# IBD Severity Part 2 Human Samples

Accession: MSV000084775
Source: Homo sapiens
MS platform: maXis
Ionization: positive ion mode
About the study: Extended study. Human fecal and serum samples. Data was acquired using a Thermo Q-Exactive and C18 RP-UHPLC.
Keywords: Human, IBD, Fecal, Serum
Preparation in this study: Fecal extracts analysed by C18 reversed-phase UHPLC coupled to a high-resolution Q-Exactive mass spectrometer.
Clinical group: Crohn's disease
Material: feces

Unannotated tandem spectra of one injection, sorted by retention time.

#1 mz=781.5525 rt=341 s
309.2568,"24" | 310.2593,"6" | 337.2513,"12" | 355.2617,"56" | 356.2653,"15" | 373.2722,"100" | 374.2760,"24" | 391.2825,"60" | 392.2873,"18"

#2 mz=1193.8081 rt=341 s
413.2650,"100" | 414.2699,"23" | 415.2719,"5" | 431.2810,"4" | 803.5401,"85" | 804.5425,"44" | 805.5460,"18" | 806.5498,"5"

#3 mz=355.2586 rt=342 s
105.0682,"16" | 107.0860,"14" | 109.0994,"21" | 133.0986,"14" | 143.0854,"17" | 145.1008,"100" | 146.1049,"14" | 147.1188,"20" | 148.1156,"14" | 149.1325,"39" | 157.1026,"15" | 159.1156,"20" | 161.1324,"18" | 171.1163,"16" | 199.1459,"31" | 211.1456,"14" | 213.1631,"30" | 215.1802,"18" | 227.1775,"22" | 309.2564,"81" | 310.2594,"13" | 355.2585,"17"

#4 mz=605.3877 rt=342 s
80.0541,"20" | 87.0435,"16" | 89.0583,"53" | 102.0673,"35" | 124.0802,"36" | 133.0848,"100" | 134.0881,"12" | 144.0771,"35" | 146.0931,"24" | 166.0892,"63" | 168.1060,"12" | 175.0936,"14" | 177.1105,"66" | 188.1037,"12" | 210.1149,"14" | 235.7939,"14" | 355.2603,"15" | 373.2720,"27" | 401.2479,"18" | 410.2578,"67" | 410.7563,"33" | 605.3953,"54"

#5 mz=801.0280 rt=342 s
133.0837,"6" | 391.2812,"5" | 411.2448,"8" | 412.2508,"5" | 413.2645,"100" | 414.2680,"24" | 415.2710,"4" | 605.3921,"6"

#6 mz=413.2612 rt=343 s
411.2495,"100" | 413.2649,"92"

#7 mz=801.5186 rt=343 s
411.2506,"100" | 412.2539,"26" | 413.2658,"45" | 414.2689,"10"

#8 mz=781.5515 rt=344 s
89.0604,"5" | 124.0798,"5" | 133.0855,"10" | 245.1553,"5" | 309.2562,"27" | 310.2604,"5" | 325.2521,"29" | 326.2559,"10" | 337.2511,"12" | 338.2653,"6" | 353.2467,"13" | 355.2619,"63" | 356.2672,"12" | 371.2582,"100" | 372.2629,"44" | 373.2719,"83" | 374.2784,"19" | 389.2649,"16" | 390.2703,"11" | 391.2835,"63" | 392.2905,"16" | 393.2903,"7"

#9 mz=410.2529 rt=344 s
145.0993,"39" | 147.1191,"20" | 199.1429,"15" | 255.2151,"16" | 309.2561,"83" | 310.2600,"54" | 325.2531,"100" | 326.2583,"43" | 335.2337,"31" | 337.2486,"20" | 353.2481,"59" | 354.2483,"16" | 355.2629,"50" | 356.2601,"26" | 371.2585,"73" | 372.2672,"20" | 373.2634,"30" | 400.2443,"82" | 400.7477,"37" | 401.2503,"18" | 408.2437,"21" | 410.2497,"25"

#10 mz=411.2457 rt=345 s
91.0570,"1" | 105.0677,"1" | 108.0877,"1" | 109.0992,"1" | 121.1002,"1" | 145.1005,"2" | 147.0798,"1" | 147.1166,"1" | 197.1312,"1" | 213.1613,"1" | 224.1629,"1" | 270.1905,"1" | 313.2155,"1" | 325.2556,"1" | 326.2550,"1" | 337.2569,"1" | 354.2549,"1" | 355.2680,"1" | 395.3040,"1" | 408.7420,"1" | 409.1987,"1" | 411.2498,"100"

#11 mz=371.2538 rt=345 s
105.0693,"15" | 119.0847,"13" | 131.0840,"13" | 133.1004,"11" | 143.0856,"13" | 145.1006,"59" | 147.1168,"100" | 148.1193,"18" | 157.0998,"12" | 159.1176,"25" | 161.1305,"19" | 165.1278,"10" | 171.1160,"11" | 173.1319,"16" | 187.1466,"9" | 197.1324,"16" | 199.1479,"27" | 211.1447,"10" | 213.1630,"25" | 227.1426,"13" | 307.2428,"10" | 325.2519,"30"

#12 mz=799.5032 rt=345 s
411.2496,"100" | 412.2527,"23" | 413.2627,"15" | 414.2663,"5"

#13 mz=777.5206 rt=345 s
89.0609,"6" | 102.0669,"6" | 131.0699,"4" | 133.0854,"11" | 166.0852,"5" | 177.1104,"5" | 254.1320,"4" | 309.2557,"9" | 325.2504,"18" | 326.2496,"9" | 353.2510,"12" | 354.2554,"5" | 355.2610,"8" | 371.2579,"100" | 372.2630,"24" | 373.2735,"14" | 374.2724,"5" | 389.2676,"17" | 391.2860,"6"

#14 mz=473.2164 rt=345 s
157.0982,"5" | 187.1462,"4" | 223.1478,"5" | 409.2049,"8" | 411.2332,"5" | 413.2593,"4" | 427.2164,"56" | 428.2166,"10" | 429.2335,"9" | 433.2339,"11" | 434.2426,"6" | 435.2403,"6" | 445.2252,"100" | 446.2284,"23" | 447.2537,"9" | 463.2341,"14" | 464.2385,"7" | 471.3059,"45"

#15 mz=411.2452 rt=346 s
107.0835,"2" | 119.0862,"4" | 155.0900,"2" | 185.1290,"2" | 309.2521,"2" | 395.2882,"2" | 409.1974,"1" | 411.2500,"100"

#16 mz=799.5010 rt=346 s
133.0851,"8" | 146.0930,"5" | 155.0976,"4" | 177.1111,"6" | 221.1368,"5" | 371.2515,"4" | 411.2498,"100" | 412.2514,"21" | 413.2635,"11" | 437.1868,"6"

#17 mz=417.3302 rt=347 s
71.0464,"5" | 83.0495,"6" | 91.0540,"8" | 95.0846,"6" | 107.0857,"14" | 109.0998,"12" | 117.0676,"5" | 119.0858,"100" | 120.0878,"7" | 135.0800,"13" | 147.1200,"5" | 159.1109,"5" | 171.1224,"8" | 173.1330,"5" | 180.1001,"5" | 197.1301,"6" | 199.1470,"4" | 206.8752,"4" | 381.3239,"5"

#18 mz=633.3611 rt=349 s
73.0266,"12" | 80.0538,"16" | 87.0438,"19" | 89.0595,"39" | 102.0665,"37" | 124.0804,"43" | 133.0852,"100" | 144.0748,"35" | 146.0947,"15" | 155.0983,"11" | 166.0903,"38" | 177.1119,"68" | 178.1153,"8" | 188.1008,"18" | 193.1134,"12" | 199.1288,"9" | 210.1156,"19" | 221.1369,"10" | 232.1279,"16" | 254.1401,"13" | 279.8194,"16" | 437.2393,"9"

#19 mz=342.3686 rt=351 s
83.0834,"2" | 147.1227,"1" | 184.2050,"5" | 185.2115,"2" | 186.2227,"14" | 187.2258,"3" | 202.2169,"13" | 203.2203,"2" | 342.3724,"100"

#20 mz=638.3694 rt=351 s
80.0531,"27" | 87.0443,"17" | 89.0593,"45" | 102.0676,"17" | 117.0920,"9" | 124.0797,"30" | 131.0687,"10" | 133.0855,"100" | 144.0766,"25" | 146.0934,"25" | 155.0979,"11" | 166.0889,"19" | 177.1118,"76" | 188.1028,"20" | 191.7703,"10" | 199.1249,"14" | 210.1161,"21" | 221.1342,"17" | 232.1304,"10" | 276.1547,"9" | 393.2076,"8" | 635.3977,"13"

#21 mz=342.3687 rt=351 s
69.0693,"2" | 83.0867,"1" | 97.0986,"2" | 107.0823,"1" | 135.1264,"1" | 159.1182,"1" | 161.1329,"1" | 184.2075,"7" | 186.2206,"16" | 187.2242,"3" | 200.2002,"2" | 201.2010,"1" | 202.2146,"12" | 203.2167,"2" | 228.9398,"1" | 259.0629,"1" | 280.9348,"2" | 342.3715,"100"

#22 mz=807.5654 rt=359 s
357.2791,"12" | 415.2817,"100" | 416.2854,"28" | 417.2887,"4" | 433.2928,"16" | 434.2966,"4" | 608.4189,"6" | 608.9225,"5"

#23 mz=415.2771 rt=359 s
93.0696,"5" | 95.0854,"7" | 107.0854,"10" | 119.0847,"9" | 121.1018,"12" | 135.1167,"7" | 149.1334,"8" | 161.1310,"5" | 163.1483,"6" | 175.1462,"5" | 195.1364,"6" | 201.1631,"6" | 211.1477,"5" | 215.1793,"8" | 221.1507,"7" | 247.1691,"8" | 357.2774,"32" | 358.2821,"10" | 395.2256,"19" | 396.2296,"5" | 413.2373,"22" | 415.2820,"100"

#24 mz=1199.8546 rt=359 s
415.2821,"71" | 416.2849,"18" | 433.2923,"12" | 807.5747,"100" | 808.5772,"51" | 809.5824,"15"

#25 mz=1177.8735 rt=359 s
357.2786,"81" | 358.2823,"21" | 375.2895,"41" | 376.2932,"11" | 393.2993,"7" | 767.5836,"11" | 768.5867,"6" | 785.5925,"100" | 786.5965,"52" | 787.5995,"15"

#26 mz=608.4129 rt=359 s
133.0865,"5" | 339.2704,"6" | 357.2787,"100" | 358.2820,"28" | 359.2865,"5" | 403.2665,"6" | 412.2739,"11" | 412.7734,"5" | 431.2452,"5" | 449.2580,"9" | 467.2660,"5" | 599.4146,"5" | 599.9159,"4" | 608.4169,"14"

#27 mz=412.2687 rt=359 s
161.1321,"5" | 195.1382,"6" | 221.1540,"5" | 247.1681,"7" | 275.2018,"5" | 357.2779,"100" | 358.2816,"22" | 395.2294,"5"

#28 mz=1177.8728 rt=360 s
357.2791,"74" | 358.2818,"18" | 375.2896,"36" | 376.2922,"9" | 393.3002,"7" | 767.5797,"10" | 768.5829,"5" | 783.5798,"5" | 785.5933,"100" | 786.5967,"51" | 787.5994,"15"

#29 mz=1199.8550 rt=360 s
413.2661,"17" | 414.2693,"5" | 415.2818,"69" | 416.2857,"17" | 433.2921,"13" | 805.5573,"5" | 807.5739,"100" | 808.5776,"53" | 809.5811,"16"

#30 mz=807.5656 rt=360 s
357.2782,"13" | 413.2659,"38" | 414.2691,"9" | 415.2816,"100" | 416.2861,"26" | 417.2894,"4" | 433.2914,"17" | 434.2967,"5"

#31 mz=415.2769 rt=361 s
95.0839,"4" | 105.0680,"4" | 107.0849,"5" | 119.0846,"4" | 121.1007,"5" | 133.1004,"9" | 135.1163,"13" | 145.1002,"4" | 147.1164,"9" | 149.1310,"10" | 161.1314,"5" | 175.1469,"7" | 221.1552,"5" | 247.1694,"8" | 261.1817,"4" | 275.1985,"4" | 357.2772,"17" | 358.2806,"10" | 395.2252,"6" | 396.2296,"5" | 413.2624,"44" | 415.2819,"100"

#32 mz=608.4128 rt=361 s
89.0594,"4" | 133.0841,"6" | 177.1108,"4" | 339.2675,"4" | 357.2791,"100" | 358.2833,"26" | 402.2593,"5" | 403.2680,"7" | 410.2577,"8" | 411.2643,"14" | 411.7668,"9" | 412.2711,"6" | 412.7764,"5" | 421.2760,"7" | 447.2466,"5" | 449.2590,"6" | 608.4203,"11"

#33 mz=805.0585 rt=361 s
357.2793,"6" | 413.2655,"69" | 414.2689,"17" | 415.2816,"100" | 416.2857,"19" | 433.2915,"18" | 607.4122,"7" | 607.9104,"6" | 608.4182,"18" | 608.9203,"12" | 609.4235,"7"

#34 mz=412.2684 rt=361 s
93.0693,"4" | 133.1006,"5" | 135.1173,"5" | 149.1310,"6" | 195.1386,"8" | 215.1772,"5" | 221.1535,"7" | 243.2121,"5" | 247.1679,"11" | 275.2012,"6" | 321.2565,"4" | 339.2682,"5" | 355.2622,"16" | 356.2677,"5" | 357.2788,"100" | 358.2821,"27"

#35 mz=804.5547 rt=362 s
357.2780,"5" | 413.2659,"79" | 414.2687,"20" | 415.2814,"100" | 416.2850,"18" | 433.2921,"15" | 607.4100,"5" | 607.9122,"5" | 608.4189,"16" | 608.9197,"8"

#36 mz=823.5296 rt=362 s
89.0598,"7" | 133.0860,"7" | 357.2810,"22" | 415.2826,"11" | 429.2295,"6" | 430.2316,"7" | 431.2514,"18" | 435.2447,"10" | 447.2437,"14" | 448.2498,"6" | 449.2596,"24" | 450.2571,"7" | 465.2554,"10" | 467.2687,"8" | 625.3833,"7" | 626.8787,"6" | 627.3912,"9" | 627.8994,"15" | 628.3865,"6" | 820.5118,"7" | 821.5285,"57" | 823.5372,"100"

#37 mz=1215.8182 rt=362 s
357.2757,"6" | 431.2645,"4" | 821.5239,"35" | 822.5317,"17" | 823.5424,"100" | 824.5386,"46" | 825.5404,"17" | 827.5381,"9" | 829.5547,"12"

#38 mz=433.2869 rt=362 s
95.0853,"9" | 105.0688,"8" | 109.1011,"7" | 119.0845,"9" | 121.1013,"7" | 135.1149,"10" | 147.1154,"17" | 149.1325,"8" | 159.1168,"8" | 163.1464,"10" | 215.1802,"11" | 275.1990,"8" | 339.2674,"9" | 357.2776,"47" | 358.2825,"22" | 395.2246,"47" | 396.2331,"11" | 413.2361,"67" | 414.2388,"21" | 429.2295,"10" | 430.2375,"7" | 431.2457,"100"

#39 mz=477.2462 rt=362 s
107.0839,"6" | 123.0432,"4" | 149.0961,"4" | 395.2273,"14" | 396.2291,"6" | 404.7474,"5" | 411.2169,"4" | 413.2337,"41" | 414.2364,"24" | 415.2814,"7" | 416.2766,"5" | 429.2326,"13" | 431.2460,"100" | 432.2523,"19" | 435.2495,"9" | 437.2605,"12" | 447.2445,"20" | 449.2586,"70" | 450.2644,"12" | 465.2514,"13" | 467.2718,"19" | 468.2686,"10"

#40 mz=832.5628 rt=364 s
133.0838,"14" | 299.2588,"30" | 300.2618,"10" | 357.2800,"18" | 358.2946,"6" | 375.2771,"6" | 379.2282,"5" | 383.3362,"7" | 384.3352,"5" | 402.3363,"5" | 422.2648,"34" | 423.2705,"5" | 437.2653,"18" | 438.2683,"6" | 440.2748,"100" | 441.2824,"13" | 495.7311,"5" | 604.1697,"5"

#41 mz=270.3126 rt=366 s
96.9973,"5" | 102.1273,"7" | 114.1279,"7" | 114.9901,"4" | 184.2054,"11" | 186.2223,"85" | 187.2270,"9" | 270.3148,"100"

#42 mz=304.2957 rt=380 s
84.9581,"5" | 91.0534,"100" | 92.0578,"4" | 212.2363,"36" | 213.2377,"5"

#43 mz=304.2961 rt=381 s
91.0537,"100" | 92.0576,"9" | 212.2381,"36" | 304.2962,"11"

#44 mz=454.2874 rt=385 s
83.0842,"4" | 85.1013,"10" | 95.0841,"7" | 98.9827,"13" | 109.1000,"10" | 155.0108,"19" | 173.0212,"5" | 282.2779,"20" | 313.2740,"100" | 314.2751,"33"

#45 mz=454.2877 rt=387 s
85.1022,"7" | 98.9837,"25" | 123.1142,"5" | 137.1327,"5" | 155.0098,"52" | 173.0206,"9" | 282.2791,"18" | 283.2755,"5" | 313.2730,"100" | 314.2774,"18"

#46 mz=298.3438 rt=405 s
84.9610,"8" | 133.1057,"5" | 157.1031,"5" | 158.1889,"35" | 176.9388,"5" | 185.2082,"7" | 186.2211,"43" | 298.3470,"100"

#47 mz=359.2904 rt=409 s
79.0541,"31" | 81.0694,"74" | 83.0858,"15" | 93.0687,"73" | 95.0846,"92" | 107.0845,"96" | 109.1000,"55" | 119.0862,"21" | 121.1005,"92" | 123.1188,"22" | 133.0995,"23" | 135.0818,"17" | 135.1165,"100" | 147.1175,"36" | 149.1321,"64" | 161.1352,"19" | 163.1091,"20" | 163.1463,"28" | 165.1262,"12" | 177.1250,"18" | 189.1664,"16" | 359.2936,"19"

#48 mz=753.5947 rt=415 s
135.1169,"6" | 149.1323,"7" | 163.1485,"4" | 177.1619,"6" | 195.1379,"7" | 245.2272,"4" | 249.1848,"6" | 263.2018,"6" | 323.2743,"8" | 341.2836,"19" | 342.2877,"6" | 359.2942,"100" | 360.2974,"28"

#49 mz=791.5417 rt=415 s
359.2936,"7" | 415.2505,"35" | 416.2508,"5" | 433.2635,"45" | 434.2681,"12" | 451.2737,"100" | 452.2769,"29" | 453.2758,"5" | 791.5510,"98"

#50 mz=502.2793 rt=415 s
397.2408,"30" | 398.2480,"5" | 415.2520,"51" | 416.2575,"16" | 433.2621,"67" | 434.2644,"22" | 435.2653,"5" | 451.2729,"100" | 452.2768,"27" | 453.2803,"4"

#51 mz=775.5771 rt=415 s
359.2953,"17" | 360.2984,"5" | 399.2870,"100" | 400.2905,"25" | 401.2927,"5" | 755.5322,"7" | 756.5327,"4"

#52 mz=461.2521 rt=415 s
82.9451,"4" | 95.0859,"8" | 149.1316,"6" | 165.0893,"8" | 359.2904,"5" | 397.2415,"41" | 398.2401,"14" | 415.2523,"66" | 416.2573,"13" | 433.2615,"100" | 434.2630,"26" | 435.2653,"7" | 451.2737,"91" | 452.2754,"38"

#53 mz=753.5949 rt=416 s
135.1167,"5" | 149.1323,"9" | 163.1475,"7" | 177.1635,"5" | 195.1379,"8" | 209.1532,"4" | 249.1844,"6" | 263.2006,"5" | 323.2729,"10" | 341.2838,"15" | 342.2873,"5" | 359.2947,"100" | 360.2977,"28"

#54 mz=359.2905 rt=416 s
79.0537,"19" | 81.0697,"46" | 93.0693,"47" | 95.0854,"63" | 105.0692,"30" | 107.0854,"71" | 109.1012,"62" | 110.1054,"13" | 119.0852,"23" | 121.1011,"75" | 122.1054,"13" | 133.1002,"28" | 135.1164,"100" | 145.1011,"16" | 147.1166,"19" | 149.1322,"61" | 161.1336,"17" | 163.1102,"16" | 163.1483,"25" | 175.1466,"18" | 189.1640,"16" | 195.1396,"16"

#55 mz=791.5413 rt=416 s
359.2926,"13" | 415.2502,"30" | 416.2572,"8" | 433.2634,"53" | 434.2662,"12" | 451.2733,"100" | 452.2756,"21" | 453.2792,"5" | 755.5243,"5" | 791.5474,"84"

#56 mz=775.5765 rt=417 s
359.2943,"15" | 399.2864,"100" | 400.2899,"28" | 401.2943,"4" | 433.2617,"4" | 755.5306,"6"

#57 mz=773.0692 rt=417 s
359.2947,"17" | 360.2959,"5" | 399.2862,"100" | 400.2913,"18" | 755.5251,"4"

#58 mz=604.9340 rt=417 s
89.0592,"5" | 95.0848,"4" | 109.1008,"6" | 123.1164,"8" | 133.0850,"8" | 149.1331,"9" | 163.1457,"6" | 177.1664,"4" | 195.1380,"4" | 235.1671,"8" | 249.1850,"6" | 323.2744,"6" | 341.2852,"13" | 357.2807,"9" | 358.2812,"6" | 359.2945,"100" | 360.2983,"26" | 397.2400,"8" | 415.2547,"16" | 433.2631,"14" | 434.2697,"6" | 451.2745,"7"

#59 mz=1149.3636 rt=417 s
399.2881,"100" | 400.2906,"23" | 587.4337,"9" | 587.9358,"6" | 763.5604,"4" | 772.5758,"23" | 773.0812,"30" | 773.5810,"14" | 774.0792,"9" | 775.5851,"66" | 776.5871,"24" | 777.5908,"6"

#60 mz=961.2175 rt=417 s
341.2831,"9" | 359.2966,"100" | 360.2961,"27" | 399.2478,"11" | 399.2881,"74" | 400.2928,"25" | 557.4163,"12" | 557.9119,"13" | 558.4142,"11" | 566.9173,"11" | 587.4307,"17" | 587.9346,"27" | 588.4373,"10" | 736.5512,"22" | 737.0530,"22" | 737.5589,"23" | 738.0640,"11" | 764.5792,"12" | 772.5704,"30" | 773.0743,"37" | 773.5853,"33" | 774.0839,"9"

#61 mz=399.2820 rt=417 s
95.0844,"34" | 109.1014,"19" | 121.1014,"36" | 135.1160,"37" | 149.1336,"33" | 151.1120,"13" | 163.1461,"30" | 177.1635,"17" | 181.1217,"14" | 191.1413,"14" | 191.1780,"15" | 195.1373,"25" | 203.1810,"17" | 209.1508,"15" | 229.1911,"18" | 245.2266,"23" | 249.1859,"22" | 323.2724,"72" | 324.2787,"26" | 341.2842,"27" | 359.2951,"100" | 360.2959,"19"

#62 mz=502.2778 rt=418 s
397.2425,"20" | 398.2469,"8" | 415.2513,"46" | 416.2571,"11" | 433.2627,"62" | 434.2670,"14" | 451.2726,"100" | 452.2782,"28" | 453.2768,"4"

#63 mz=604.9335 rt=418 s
83.0868,"6" | 95.0845,"6" | 124.0814,"9" | 133.0829,"7" | 135.1161,"9" | 149.1328,"12" | 163.1458,"8" | 164.1516,"6" | 177.1096,"10" | 177.1635,"9" | 178.1678,"6" | 188.1042,"10" | 195.1359,"7" | 249.1856,"14" | 263.2039,"6" | 357.2797,"15" | 359.2916,"100" | 360.2973,"31" | 397.2433,"8" | 415.2498,"15" | 433.2630,"29" | 451.2752,"6"
